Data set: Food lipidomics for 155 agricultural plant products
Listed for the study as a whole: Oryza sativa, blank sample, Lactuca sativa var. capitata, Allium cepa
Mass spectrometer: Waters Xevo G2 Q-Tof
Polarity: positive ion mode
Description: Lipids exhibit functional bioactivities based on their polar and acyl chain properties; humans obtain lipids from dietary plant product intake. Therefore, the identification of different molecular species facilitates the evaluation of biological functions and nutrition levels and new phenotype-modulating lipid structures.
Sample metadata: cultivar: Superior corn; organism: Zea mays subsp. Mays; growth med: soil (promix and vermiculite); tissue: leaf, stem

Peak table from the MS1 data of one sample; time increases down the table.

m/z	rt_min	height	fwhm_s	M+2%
843.7295	9.46	5.0e2	4	-
954.8537	9.47	1.2e3	3	-
879.8346	9.47	6.2e2	4	-
537.4504	9.47	6.1e2	3	-
812.7592	9.47	4.9e2	2	-
796.7359	9.47	1.7e3	5	-
267.1458	9.47	1.1e3	11	-
933.7895	9.47	8.0e2	2	-
719.4597	9.47	6.8e2	2	-
790.7406	9.47	5.9e2	4	-
740.7006	9.47	5.9e2	3	-
836.7744	9.48	1.5e3	4	-
954.8419	9.48	1.2e3	6	-
794.7029	9.48	7.4e2	4	-
119.0904	9.48	6.9e2	32	-
821.7180	9.48	5.7e2	4	-
782.7058	9.48	5.4e2	2	-
825.7675	9.48	1.4e3	6	-
738.7072	9.48	1.1e3	8	-
969.8581	9.48	7.8e2	3	-
716.5075	9.48	6.2e2	6	-
410.3851	9.48	6.2e2	3	-
712.5073	9.48	5.3e2	3	-
411.3925	9.48	4.9e2	6	-
519.2971	9.49	9.7e2	15	-
167.0344	9.49	9.1e2	2	-
428.3786	9.49	8.2e2	4	-
879.8005	9.49	7.7e2	4	-
712.4928	9.49	7.3e2	2	-
199.1692	9.49	4.9e2	4	-
810.7478	9.49	1.9e3	3	-
427.3817	9.49	1.6e3	3	-
338.3384	9.49	1.4e3	1	-
863.7913	9.49	8.6e2	7	-
163.1343	9.49	5.8e2	3	-
687.6778	9.49	4.8e2	4	-
850.7767	9.50	2.0e3	4	-
892.8137	9.50	1.1e3	6	-
807.7257	9.50	5.2e2	6	-
190.9591	9.50	2.0e3	13	-
848.7608	9.50	1.7e3	14	-
1020.8939	9.50	1.6e3	6	-
251.1923	9.50	1.3e3	4	-
371.3159	9.50	1.1e3	4	-
193.1453	9.50	1.0e3	9	-
780.7133	9.50	1.0e3	8	-
739.7115	9.50	8.8e2	3	-
791.7401	9.50	7.8e2	5	-
880.8022	9.50	7.7e2	3	-
905.8254	9.50	7.5e2	2	-
768.6891	9.50	6.7e2	4	-
520.3144	9.52	5.1e2	5	-
794.7182	9.53	1.2e3	6	-
865.8092	9.53	1.1e3	5	-
399.3526	9.53	9.8e2	4	-
151.0995	9.53	8.0e2	4	-
782.7186	9.53	7.7e2	7	-
838.7602	9.53	7.6e2	4	-
792.7000	9.53	7.1e2	9	-
1069.7286	9.53	8.7e2	5	-
740.7121	9.53	8.4e2	9	-
686.6811	9.53	6.7e2	6	-
846.7490	9.53	5.2e2	16	-
983.8371	9.53	4.7e2	5	-
207.1605	9.54	8.4e2	3	-
782.6989	9.54	7.2e2	4	-
1067.7381	9.54	6.6e2	5	-
903.8108	9.54	6.5e2	4	-
808.7086	9.54	6.1e2	4	-
680.6328	9.56	2.1e3	6	-
830.7724	9.56	1.1e3	6	46
849.7551	9.56	1.1e3	4	-
279.1487	9.56	8.2e2	5	-
229.1973	9.56	7.5e2	6	-
806.7259	9.56	7.3e2	6	-
983.8044	9.56	6.7e2	5	-
413.2681	9.56	5.8e2	15	-
716.5271	9.56	4.7e2	7	-
825.7814	9.57	8.3e2	4	-
692.5058	9.57	6.3e2	4	-
692.6507	9.57	5.0e2	5	-
836.7857	9.58	2.1e3	4	-
866.8103	9.58	7.9e2	4	-
857.7617	9.58	6.0e2	8	-
781.7038	9.58	5.7e2	4	-
830.7971	9.58	5.0e2	4	-
309.2313	9.58	4.9e2	4	-
998.7835	9.58	4.6e2	4	-
714.5177	9.59	1.9e3	6	-
820.7145	9.59	1.6e3	6	-
279.1609	9.59	1.6e3	4	-
707.6602	9.59	1.1e3	4	-
1035.8702	9.59	9.9e2	3	-
766.6638	9.59	6.4e2	4	-
421.3233	9.59	5.1e2	4	-
794.7337	9.59	1.0e3	5	-
996.8417	9.59	7.9e2	6	-
917.8262	9.59	7.5e2	10	-
517.2949	9.60	1.1e3	9	-
849.7649	9.60	9.0e2	3	-
681.6424	9.60	6.1e2	3	-
428.3776	9.60	5.9e2	5	-
740.6692	9.60	5.0e2	5	-
995.8505	9.61	1.9e3	6	-
850.7640	9.61	1.6e3	8	-
420.3140	9.61	1.4e3	7	-
693.6348	9.61	8.7e2	6	-
593.6214	9.61	6.5e2	6	-
193.1410	9.61	6.3e2	7	-
832.7127	9.62	1.5e3	5	-
823.7609	9.62	1.3e3	8	-
1033.8790	9.62	1.2e3	7	-
808.7448	9.62	1.2e3	3	-
338.3386	9.62	1.1e3	5	-
988.9104	9.62	9.2e2	6	-
997.7948	9.62	9.0e2	8	-
862.7666	9.62	8.1e2	5	-
1051.9372	9.62	6.7e2	5	-
835.7364	9.62	6.6e2	6	-
1081.6924	9.62	5.9e2	6	-
714.5032	9.63	1.9e3	7	-
1050.9157	9.63	1.2e3	7	-
1052.8985	9.63	1.2e3	5	-
853.7747	9.63	8.5e2	5	-
768.7045	9.63	8.4e2	10	-
820.7349	9.63	6.8e2	4	-
691.5243	9.63	5.8e2	3	-
836.7722	9.64	1.4e3	3	-
883.7502	9.64	7.2e2	5	-
371.3106	9.64	6.1e2	5	-
831.7235	9.65	1.8e3	7	-
449.3377	9.65	1.2e3	21	-
830.7202	9.65	1.0e3	4	-
864.7970	9.65	9.8e2	5	-
919.8435	9.65	9.2e2	6	-
431.3537	9.65	8.1e2	6	-
997.7767	9.65	7.4e2	4	-
107.0716	9.65	6.7e2	5	-
477.3734	9.65	6.2e2	8	-
920.8584	9.65	5.2e2	11	-
989.9292	9.66	6.5e2	5	-
156.1156	9.66	6.1e2	4	-
792.7987	9.66	5.8e2	6	-
916.8117	9.66	4.8e2	3	-
906.8262	9.67	1.2e3	3	-
834.7489	9.67	1.1e3	8	-
187.1276	9.67	7.2e2	4	-
811.7629	9.67	7.1e2	7	-
880.8345	9.68	1.6e3	2	-
517.3016	9.68	9.6e2	9	-
809.7374	9.68	9.5e2	4	-
536.4377	9.68	9.0e2	6	-
865.7930	9.68	8.6e2	2	-
111.0946	9.68	6.6e2	9	-
884.7518	9.68	6.1e2	4	-
450.3434	9.68	5.8e2	2	-
119.0876	9.68	5.4e2	10	-
251.1862	9.69	1.7e3	21	-
859.7823	9.69	6.7e2	3	-
942.8591	9.69	5.8e2	5	-
423.3943	9.69	5.8e2	2	-
715.5000	9.69	1.4e3	2	-
720.6639	9.69	1.2e3	7	-
796.7466	9.69	1.0e3	3	-
782.7306	9.69	7.9e2	11	-
766.7021	9.69	7.3e2	6	-
867.8283	9.69	7.2e2	4	-
825.7545	9.70	9.1e2	3	-
811.7258	9.70	8.0e2	5	-
797.7350	9.70	7.8e2	11	-
795.7047	9.70	7.2e2	7	-
942.8417	9.70	6.6e2	3	-
871.5750	9.70	6.6e2	2	-
779.7707	9.70	6.3e2	4	-
821.7355	9.70	5.6e2	16	-
720.6544	9.70	1.6e3	2	-
193.1424	9.70	8.3e2	14	-
778.7609	9.70	6.5e2	3	-
716.5169	9.70	6.2e2	13	-
449.3288	9.70	5.9e2	5	-
712.4890	9.70	4.9e2	5	-
721.6706	9.71	8.3e2	4	-
864.7746	9.71	7.0e2	3	-
766.6688	9.71	6.2e2	6	-
1050.9326	9.71	4.9e2	2	-
117.0883	9.71	4.8e2	5	-
279.1570	9.71	1.1e3	6	-
735.6777	9.71	8.7e2	6	-
910.7824	9.71	8.6e2	2	-
691.5140	9.71	7.8e2	6	-
811.7489	9.71	7.6e2	8	-
930.8383	9.71	6.8e2	4	-
851.7841	9.71	1.6e3	2	-
823.7532	9.71	1.4e3	8	-
188.9608	9.71	1.4e3	10	-
251.1910	9.71	1.2e3	3	-
862.7774	9.71	9.1e2	2	-
902.8142	9.71	7.8e2	14	-
715.5105	9.71	7.6e2	7	-
444.4041	9.71	7.3e2	8	-
